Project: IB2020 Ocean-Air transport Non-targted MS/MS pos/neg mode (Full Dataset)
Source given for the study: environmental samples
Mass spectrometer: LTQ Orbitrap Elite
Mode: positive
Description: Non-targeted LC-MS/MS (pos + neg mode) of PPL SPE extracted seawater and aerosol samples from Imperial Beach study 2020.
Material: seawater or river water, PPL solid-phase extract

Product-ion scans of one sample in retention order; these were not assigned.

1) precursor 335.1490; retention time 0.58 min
(66.954,0.06)
(69.032,0.06)
(80.947,0.16)
(87.070,0.06)
(106.857,0.06)
(107.020,0.06)
(156.932,0.06)
(159.854,0.06)
(164.172,0.07)
(164.919,0.12)
(170.893,0.06)
(197.821,0.06)
(216.974,0.19)
(277.088,0.33)
(289.143,0.08)
(308.871,0.18)
(317.174,0.07)
(335.146,1.00)

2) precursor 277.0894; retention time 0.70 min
(138.054,0.01)
(142.947,0.01)
(156.954,0.01)
(164.920,0.02)
(176.091,0.01)
(185.042,0.01)
(213.127,0.01)
(217.121,0.01)
(231.113,0.01)
(231.138,0.01)
(233.128,0.01)
(235.169,0.01)
(249.088,0.01)
(259.111,0.03)
(259.133,0.01)
(259.169,0.01)
(260.126,0.01)
(277.088,1.00)

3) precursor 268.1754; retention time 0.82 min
(136.061,1.00)
(140.106,0.05)
(148.076,0.05)
(194.068,0.08)
(222.076,0.07)
(250.068,0.12)
(250.109,0.06)

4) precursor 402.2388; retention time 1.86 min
(246.147,0.01)
(266.718,0.01)
(318.133,0.03)
(321.093,0.01)
(339.104,0.01)
(342.116,0.01)
(356.117,0.02)
(356.161,0.01)
(358.141,0.02)
(358.176,0.02)
(366.115,0.02)
(366.153,0.02)
(367.099,0.01)
(374.086,0.01)
(374.128,0.01)
(384.120,0.02)
(384.162,0.03)
(402.238,1.00)

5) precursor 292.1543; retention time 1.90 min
(214.087,0.01)
(232.099,0.01)
(246.074,0.01)
(246.114,0.01)
(247.098,0.01)
(248.129,0.01)
(264.124,0.01)
(274.071,0.01)
(274.104,0.03)
(274.143,0.06)
(275.105,0.01)
(275.141,0.01)
(292.155,1.00)

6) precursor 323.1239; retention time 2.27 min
(234.111,0.01)
(259.112,0.01)
(261.123,0.02)
(263.103,0.03)
(273.086,0.02)
(277.119,0.04)
(278.103,0.02)
(279.134,0.02)
(287.102,0.05)
(291.099,0.05)
(291.134,0.02)
(295.130,0.01)
(305.078,0.01)
(305.114,0.25)
(305.150,0.06)
(306.098,0.02)
(323.124,1.00)

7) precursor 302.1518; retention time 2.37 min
(156.079,0.33)
(156.101,0.30)
(220.097,0.35)
(228.102,0.38)
(228.122,0.97)
(230.153,0.57)
(242.117,0.46)
(242.137,0.91)
(252.085,0.41)
(260.091,0.55)
(266.103,0.49)
(274.106,0.90)
(274.148,0.44)
(284.055,0.53)
(284.110,1.00)
(284.184,0.60)
(285.089,0.62)
(285.124,0.38)

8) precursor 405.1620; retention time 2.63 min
(256.091,0.03)
(286.102,0.31)
(313.109,0.03)
(331.122,0.04)
(341.101,0.04)
(341.142,0.04)
(345.101,0.03)
(359.117,0.09)
(359.158,0.04)
(361.132,0.04)
(369.104,0.03)
(373.102,0.04)
(373.138,0.03)
(377.132,0.04)
(387.115,0.15)
(387.154,0.13)
(388.142,0.03)
(405.165,1.00)

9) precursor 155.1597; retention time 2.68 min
(91.054,0.15)
(92.060,0.26)
(121.098,0.73)
(155.159,1.00)

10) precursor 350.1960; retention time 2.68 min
(120.081,0.01)
(203.102,0.04)
(286.106,0.01)
(288.195,0.01)
(290.107,0.01)
(304.119,0.02)
(305.150,0.01)
(306.135,0.01)
(314.104,0.01)
(318.094,0.01)
(318.138,0.01)
(322.126,0.01)
(332.115,0.04)
(332.157,0.02)
(332.188,0.02)
(333.107,0.01)
(333.144,0.01)
(350.196,1.00)

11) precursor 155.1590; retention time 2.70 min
(91.054,0.16)
(92.060,0.27)
(121.098,0.74)
(155.158,1.00)

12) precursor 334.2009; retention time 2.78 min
(236.165,0.01)
(270.113,0.01)
(274.115,0.01)
(288.088,0.01)
(288.125,0.01)
(289.119,0.01)
(290.146,0.01)
(302.116,0.01)
(306.099,0.01)
(306.136,0.01)
(316.081,0.01)
(316.118,0.03)
(316.151,0.02)
(316.977,0.01)
(317.113,0.01)
(317.149,0.01)
(334.201,1.00)

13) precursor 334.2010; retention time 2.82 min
(175.050,0.01)
(190.073,0.01)
(270.114,0.01)
(274.109,0.01)
(288.084,0.01)
(288.120,0.01)
(289.117,0.01)
(298.101,0.01)
(302.120,0.01)
(306.137,0.01)
(316.083,0.01)
(316.116,0.04)
(316.155,0.02)
(316.191,0.01)
(316.977,0.01)
(317.114,0.01)
(318.981,0.01)
(334.201,1.00)

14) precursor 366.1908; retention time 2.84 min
(164.069,0.12)
(196.096,0.19)
(289.117,0.12)
(303.128,0.12)
(304.116,0.10)
(307.127,0.24)
(317.111,0.17)
(321.104,0.13)
(321.142,0.29)
(322.126,0.12)
(331.125,0.20)
(335.123,0.60)
(335.159,0.09)
(349.098,0.22)
(349.137,1.00)
(349.175,0.27)
(350.120,0.18)
(366.190,0.64)

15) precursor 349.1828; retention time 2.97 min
(205.097,0.01)
(331.128,0.01)
(331.164,0.01)
(349.181,1.00)

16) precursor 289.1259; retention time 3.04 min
(245.128,0.07)
(271.107,1.00)

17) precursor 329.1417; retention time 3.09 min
(75.026,0.02)
(119.085,0.03)
(133.101,0.07)
(141.091,0.02)
(151.111,0.02)
(161.095,0.05)
(179.106,0.09)
(195.137,0.02)
(203.106,0.03)
(209.099,0.07)
(221.116,0.09)
(225.130,0.02)
(227.109,0.07)
(269.120,0.34)
(283.134,0.02)
(285.151,0.07)
(311.130,0.02)
(329.142,1.00)

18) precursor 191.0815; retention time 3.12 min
(145.101,0.01)
(147.055,0.14)
(163.075,0.01)
(173.107,0.02)
(191.082,1.00)

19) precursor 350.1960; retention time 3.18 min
(178.159,0.01)
(244.096,0.01)
(272.092,0.01)
(286.108,0.02)
(290.102,0.02)
(304.115,0.04)
(304.158,0.02)
(314.109,0.02)
(314.141,0.02)
(318.099,0.01)
(318.147,0.02)
(322.127,0.01)
(332.116,0.06)
(332.149,0.07)
(332.186,0.03)
(333.106,0.01)
(333.142,0.01)
(350.194,1.00)

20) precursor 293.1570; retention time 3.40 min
(171.120,0.80)
(172.124,0.06)
(262.106,0.04)
(275.146,0.05)
(293.156,1.00)

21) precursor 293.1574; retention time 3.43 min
(105.033,0.04)
(171.120,0.92)
(172.124,0.07)
(275.146,0.05)
(293.157,1.00)

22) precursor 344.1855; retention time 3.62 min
(148.112,0.21)
(149.115,0.01)
(158.072,0.06)
(159.080,0.03)
(160.088,0.01)
(200.973,0.02)
(204.078,0.04)
(238.988,0.01)
(284.994,0.09)
(344.185,1.00)

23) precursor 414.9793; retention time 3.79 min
(185.026,0.18)
(261.892,0.09)
(265.123,0.12)
(299.902,0.10)
(305.120,0.10)
(317.182,0.12)
(337.144,0.09)
(351.163,0.10)
(355.155,0.20)
(369.139,0.20)
(371.157,0.19)
(383.087,0.10)
(383.182,1.00)
(387.156,0.20)
(390.920,0.10)
(396.193,0.13)
(397.128,0.31)
(397.172,0.25)

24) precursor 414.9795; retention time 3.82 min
(59.044,0.35)
(239.107,0.37)
(305.929,0.41)
(355.123,0.56)
(371.193,0.34)
(383.126,0.66)
(397.132,0.63)
(397.171,1.00)

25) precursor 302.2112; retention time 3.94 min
(178.086,0.01)
(210.112,0.02)
(242.081,0.01)
(242.102,0.02)
(256.095,0.01)
(274.108,0.01)
(274.145,0.01)
(284.055,0.01)
(284.089,0.01)
(284.133,0.01)
(302.210,1.00)

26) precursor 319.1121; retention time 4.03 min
(213.090,0.02)
(227.106,0.02)
(229.098,0.04)
(231.099,0.03)
(245.117,0.02)
(255.137,0.03)
(259.090,0.11)
(259.134,0.02)
(269.128,0.08)
(273.108,0.05)
(273.144,0.04)
(283.133,0.02)
(287.103,0.04)
(287.138,0.35)
(291.131,0.03)
(301.115,0.06)
(301.147,0.05)
(319.111,1.00)

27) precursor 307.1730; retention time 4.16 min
(185.136,1.00)
(186.139,0.08)
(307.172,0.79)

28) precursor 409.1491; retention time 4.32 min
(267.099,0.04)
(285.110,0.05)
(303.120,0.05)
(317.138,0.06)
(327.120,0.05)
(331.120,0.05)
(335.118,0.05)
(345.134,0.09)
(347.147,0.05)
(349.140,0.06)
(359.120,0.06)
(363.146,0.08)
(373.124,0.05)
(377.130,0.13)
(377.176,0.05)
(391.140,0.15)
(391.192,0.07)
(409.144,1.00)

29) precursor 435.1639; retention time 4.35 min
(159.047,0.06)
(269.117,0.04)
(325.142,0.04)
(329.138,0.04)
(357.137,0.04)
(361.137,0.04)
(371.149,0.05)
(373.165,0.04)
(375.152,0.05)
(389.165,0.06)
(391.134,0.04)
(391.176,0.04)
(399.146,0.04)
(403.149,0.10)
(417.116,0.04)
(417.157,0.14)
(417.197,0.04)
(435.167,1.00)

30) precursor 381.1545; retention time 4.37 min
(257.114,0.08)
(261.108,0.06)
(275.124,0.08)
(289.113,0.07)
(299.129,0.07)
(303.127,0.10)
(305.149,0.10)
(307.128,0.08)
(317.110,0.09)
(317.140,0.12)
(321.145,0.11)
(331.128,0.20)
(335.151,0.10)
(345.134,0.08)
(349.139,0.32)
(349.176,0.08)
(363.148,0.21)
(381.150,1.00)
